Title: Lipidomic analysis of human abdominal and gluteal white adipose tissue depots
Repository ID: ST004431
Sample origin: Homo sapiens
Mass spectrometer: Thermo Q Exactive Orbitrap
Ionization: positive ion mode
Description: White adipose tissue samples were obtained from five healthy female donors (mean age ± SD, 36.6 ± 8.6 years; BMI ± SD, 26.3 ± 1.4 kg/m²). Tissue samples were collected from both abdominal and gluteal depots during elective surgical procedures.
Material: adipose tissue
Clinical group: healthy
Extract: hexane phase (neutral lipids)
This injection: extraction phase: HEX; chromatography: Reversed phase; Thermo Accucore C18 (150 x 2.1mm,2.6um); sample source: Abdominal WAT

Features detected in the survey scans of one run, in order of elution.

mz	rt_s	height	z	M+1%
932.794	1762	8.9e4	-	-
858.760	1762	8.6e4	-	-
303.159	1762	8.2e4	-	-
924.802	1765	9.5e4	-	-
512.417	1770	3.4e5	-	-
268.212	1770	1.6e5	-	-
337.236	1770	1.2e5	-	-
258.137	1773	1.1e5	-	-
619.353	1773	9.4e4	-	-
497.426	1773	8.9e4	-	-
274.882	1775	1.2e5	-	-
388.255	1775	1.1e5	-	-
808.747	1778	9.0e4	-	-
453.399	1778	8.7e4	-	-
565.820	1778	7.9e4	-	-
497.832	1781	1.0e5	-	-
896.722	1781	8.9e4	-	-
450.897	1791	1.1e5	-	-
425.135	1791	8.6e4	-	-
339.253	1794	8.5e4	-	-
342.869	1796	3.1e5	-	-
536.804	1796	1.6e5	-	-
740.766	1796	9.0e4	-	-
289.274	1799	1.4e5	-	-
448.351	1799	9.5e4	-	-
401.218	1802	1.4e5	-	-
342.264	1802	8.8e4	-	-
279.181	1804	1.0e5	-	-
475.311	1804	9.4e4	-	-
474.344	1804	9.1e4	-	-
286.959	1807	3.4e5	-	-
654.333	1810	2.9e5	-	-
263.165	1810	1.0e5	-	-
699.798	1810	9.5e4	-	-
271.190	1810	8.8e4	-	-
521.383	1812	2.7e5	-	-
268.199	1812	1.7e5	-	-
285.299	1812	9.2e4	-	-
446.889	1812	9.1e4	-	-
420.333	1812	9.0e4	-	-
896.720	1815	1.0e5	-	-
315.273	1815	9.5e4	-	-
596.438	1815	8.5e4	-	-
294.215	1820	1.3e5	-	-
808.748	1820	9.5e4	-	-
260.950	1820	9.5e4	-	-
344.866	1823	2.0e5	-	-
538.801	1823	1.7e5	-	-
740.766	1823	1.0e5	-	-
489.877	1823	8.9e4	-	-
754.655	1828	9.5e4	-	-
261.077	1831	1.8e5	-	-
493.351	1831	1.7e5	-	-
553.461	1831	1.1e5	-	-
343.132	1831	1.0e5	-	-
325.238	1831	9.9e4	-	-
299.148	1834	9.5e4	-	-
388.255	1834	8.7e4	-	-
258.207	1836	9.5e4	-	-
655.337	1836	8.5e4	-	-
478.928	1839	9.9e4	-	-
363.173	1839	8.0e4	-	-
464.913	1842	9.3e4	-	-
891.823	1842	9.2e4	-	-
293.174	1844	1.1e5	-	-
267.159	1844	1.1e5	-	-
310.239	1844	1.1e5	-	-
369.264	1844	9.0e4	-	-
425.135	1844	8.9e4	-	-
279.181	1847	9.8e4	-	-
363.311	1847	8.6e4	-	-
870.758	1850	9.1e4	-	-
866.778	1850	9.1e4	-	-
522.386	1850	8.8e4	-	-
453.399	1850	8.4e4	-	-
631.810	1852	1.3e5	-	-
742.763	1852	1.0e5	-	-
552.412	1852	8.9e4	-	-
614.820	1858	3.8e5	-	-
549.415	1858	1.8e5	-	-
544.424	1858	1.0e5	-	-
604.539	1860	1.0e5	-	-
935.808	1863	9.3e4	-	-
279.181	1866	9.4e4	-	-
478.845	1868	4.8e5	-	-
255.196	1868	1.3e5	-	-
315.273	1868	9.1e4	-	-
619.353	1868	8.9e4	-	-
333.301	1868	8.4e4	-	-
356.289	1874	9.3e4	-	-
919.816	1874	9.2e4	-	-
557.446	1874	8.1e4	-	-
862.750	1882	1.3e5	-	-
865.770	1882	1.2e5	-	-
363.172	1882	8.6e4	-	-
537.537	1884	1.0e5	-	-
834.756	1884	8.7e4	-	-
559.516	1884	8.3e4	-	-
426.219	1884	7.8e4	-	-
303.159	1887	1.0e5	-	-
